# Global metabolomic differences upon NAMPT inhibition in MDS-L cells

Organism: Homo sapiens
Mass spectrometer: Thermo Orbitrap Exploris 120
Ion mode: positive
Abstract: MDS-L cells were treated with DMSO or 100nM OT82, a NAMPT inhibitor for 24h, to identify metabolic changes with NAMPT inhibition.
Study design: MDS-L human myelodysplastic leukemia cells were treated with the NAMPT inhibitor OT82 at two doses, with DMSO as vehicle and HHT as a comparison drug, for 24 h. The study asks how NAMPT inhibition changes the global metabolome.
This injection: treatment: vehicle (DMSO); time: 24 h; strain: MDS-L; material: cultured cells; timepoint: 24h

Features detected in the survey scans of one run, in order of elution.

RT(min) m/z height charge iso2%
2.66 408.369 3.0e5 1 -
2.66 548.301 2.9e5 1 6
2.66 531.274 2.0e5 1 -
2.66 363.311 1.6e5 1 -
2.66 452.395 1.4e5 1 -
2.66 569.230 1.1e5 1 -
2.66 407.337 3.5e4 - -
2.66 604.364 3.1e4 - -
2.67 128.118 2.6e5 - -
2.67 87.092 2.3e5 - -
2.67 83.060 2.1e5 - -
2.67 111.020 2.1e5 - -
2.67 99.055 1.8e5 - -
2.67 427.246 1.8e5 1 -
2.67 126.103 1.6e5 - -
2.67 111.092 1.1e5 - -
2.67 113.107 8.1e4 - -
2.67 112.087 8.0e4 - -
2.67 97.076 7.0e4 - -
2.67 450.322 6.2e4 1 -
2.67 407.277 5.5e4 1 -
2.67 155.129 4.3e4 - -
2.67 122.071 3.7e4 - -
2.67 70.065 3.7e4 - -
2.67 138.103 3.3e4 - -
2.67 140.118 3.2e4 - -
2.67 98.071 3.0e4 - -
2.67 336.311 1.7e5 1 -
2.67 121.966 1.4e5 - -
2.67 103.956 8.4e4 - -
2.68 364.342 3.1e5 1 -
2.68 151.096 4.0e4 - -
2.68 790.537 3.0e4 - -
2.69 99.055 3.9e5 - -
2.69 83.061 3.6e5 - -
2.69 123.079 1.2e5 - -
2.70 756.553 3.2e4 - -
2.70 450.815 3.0e4 - -
2.70 429.261 5.0e4 1 -
2.72 319.284 6.2e4 1 -
2.74 297.240 2.3e5 1 -
2.74 110.522 5.2e4 - -
2.75 407.277 5.9e4 1 -
2.75 376.319 5.6e4 1 -
2.75 746.570 4.0e4 - -
2.75 99.055 1.5e5 - -
2.75 658.511 1.2e5 1 -
2.75 427.246 8.3e4 1 -
2.75 111.092 5.6e4 - -
2.75 702.536 5.4e4 1 -
2.75 113.107 5.0e4 - -
2.75 450.321 4.4e4 1 -
2.75 216.151 3.0e4 - -
2.75 619.440 1.1e5 - -
2.76 663.466 5.2e4 1 -
2.76 194.118 3.1e4 - -
2.77 614.484 2.1e5 1 -
2.77 571.461 9.8e4 - -
2.77 110.522 5.3e4 - -
2.77 620.443 4.0e4 - -
2.78 374.303 8.0e4 1 -
2.78 576.332 6.2e4 1 -
2.79 575.413 1.7e5 1 6
2.79 570.458 3.2e5 - -
2.79 111.020 2.0e5 - -
2.79 145.986 1.8e5 - -
2.79 553.257 7.3e4 1 -
2.79 526.432 4.6e5 1 6
2.80 531.387 2.8e5 1 8
2.80 99.055 2.3e5 - -
2.80 466.410 1.1e5 1 -
2.80 906.826 5.6e4 - -
2.80 510.437 7.2e4 1 -
2.80 111.092 6.8e4 - -
2.81 422.384 3.3e5 1 -
2.81 339.345 1.1e5 1 -
2.81 377.326 1.6e5 1 -
2.81 425.288 9.8e4 1 -
2.82 350.327 2.8e5 - -
2.82 123.964 9.6e4 - -
2.82 151.096 7.0e4 - -
2.82 195.123 3.8e4 - -
2.82 378.358 4.7e5 1 2
2.82 338.342 4.5e5 - -
2.82 311.256 2.7e5 1 -
2.82 333.300 7.2e4 1 -
2.82 179.093 5.6e4 - -
2.83 83.061 2.9e5 - -
2.83 113.107 8.4e4 - -
2.83 138.103 4.1e4 - -
2.84 87.092 2.2e5 - -
2.84 128.118 2.1e5 - -
2.84 99.092 3.8e4 - -
2.84 401.315 3.7e4 - -
2.84 121.966 1.6e5 - -
2.84 111.092 1.3e5 - -
2.84 126.103 1.3e5 - -
2.84 97.076 9.7e4 - -
2.84 351.330 6.4e4 - -
2.84 136.087 5.2e4 - -
2.84 125.107 3.9e4 - -
2.84 450.379 3.5e4 1 -
2.84 74.060 3.1e4 - -
2.84 154.134 3.0e4 - -
2.85 554.176 1.3e5 1 25
2.85 163.098 1.2e5 - -
2.85 179.093 1.1e5 - -
2.85 575.106 6.7e4 1 33
2.85 153.113 5.5e4 - -
2.85 371.101 5.4e4 - -
2.85 161.082 5.2e4 - -
2.85 429.261 4.8e4 1 -
2.85 155.129 4.7e4 - -
2.85 176.106 4.3e4 - -
2.85 160.074 3.1e4 - -
2.85 582.208 1.2e5 1 28
2.88 110.522 5.3e4 - -
2.88 299.110 3.5e4 - -
2.88 502.293 3.8e4 - -
2.89 114.103 3.0e4 - -
2.90 87.092 2.4e5 - -
2.90 111.092 1.1e5 - -
2.90 465.370 8.9e4 1 -
2.90 488.446 7.5e4 1 -
2.90 140.068 7.3e4 - -
2.90 460.415 4.2e4 1 -
2.90 70.065 3.0e4 - -
2.92 110.522 4.5e4 - -
2.93 99.055 4.6e5 1 -
2.93 83.061 4.1e5 - -
2.93 128.118 2.3e5 - -
2.93 163.098 2.1e5 - -
2.93 140.082 1.7e5 - -
2.93 123.079 1.4e5 - -
2.93 97.076 9.5e4 - -
2.93 179.093 9.4e4 - -
2.93 110.071 9.0e4 - -
2.93 153.113 8.3e4 - -
2.93 112.087 8.0e4 - -
2.93 98.071 7.3e4 - -
2.93 122.071 7.3e4 - -
2.93 161.082 6.6e4 - -
2.93 176.106 6.3e4 - -
2.93 95.061 5.9e4 - -
2.93 155.129 5.9e4 - -
2.93 160.074 5.7e4 - -
2.93 96.068 5.7e4 - -
2.93 167.129 4.8e4 - -
2.93 107.061 4.8e4 - -
2.93 151.098 4.7e4 - -
2.93 202.109 4.6e4 - -
2.93 136.087 4.5e4 - -
2.93 149.082 4.3e4 - -
2.93 138.103 4.3e4 - -
2.93 101.035 4.3e4 - -
2.93 167.093 4.2e4 - -
2.93 174.090 4.1e4 - -
2.93 148.087 4.0e4 - -
2.93 169.145 3.8e4 - -
2.93 131.082 3.4e4 - -
2.93 232.182 3.2e4 - -
2.93 140.118 3.0e4 - -
2.93 120.056 2.9e4 - -
2.94 628.500 4.6e4 1 -
2.95 589.429 4.4e4 - -
2.95 584.474 8.8e4 1 -
2.96 376.319 3.3e4 - -
2.97 540.447 1.5e5 1 7
2.97 545.403 7.2e4 1 -
2.97 659.324 3.1e4 1 -
2.98 110.522 4.9e4 - -
2.98 99.055 2.9e5 - -
2.98 496.421 1.8e5 1 -
2.98 83.061 1.8e5 - -
2.98 501.376 1.5e5 1 6
2.98 256.264 3.3e4 - -
2.99 452.395 1.4e5 1 -
2.99 457.350 3.6e5 1 5
2.99 391.342 3.1e4 - -
3.00 85.076 4.0e5 - -
3.00 413.324 3.3e5 1 -
3.00 408.368 2.0e5 1 -
3.00 436.400 7.8e4 1 -
3.01 110.071 5.6e4 - -
3.01 392.374 1.2e5 1 -
3.02 369.298 3.8e5 1 -
3.02 364.342 8.8e4 - -
3.02 107.061 4.3e4 - -
3.02 325.271 1.1e5 1 -
3.05 161.082 4.8e4 - -
3.06 97.076 8.7e4 - -
3.06 155.129 4.5e4 - -
3.06 101.035 3.6e4 - -
3.06 149.082 3.4e4 - -
3.06 169.145 3.1e4 - -
3.06 700.314 8.3e4 1 -
3.06 103.956 7.8e4 - -
3.06 659.288 7.6e4 1 -
3.06 682.364 3.8e4 1 -
3.07 110.522 4.3e4 - -
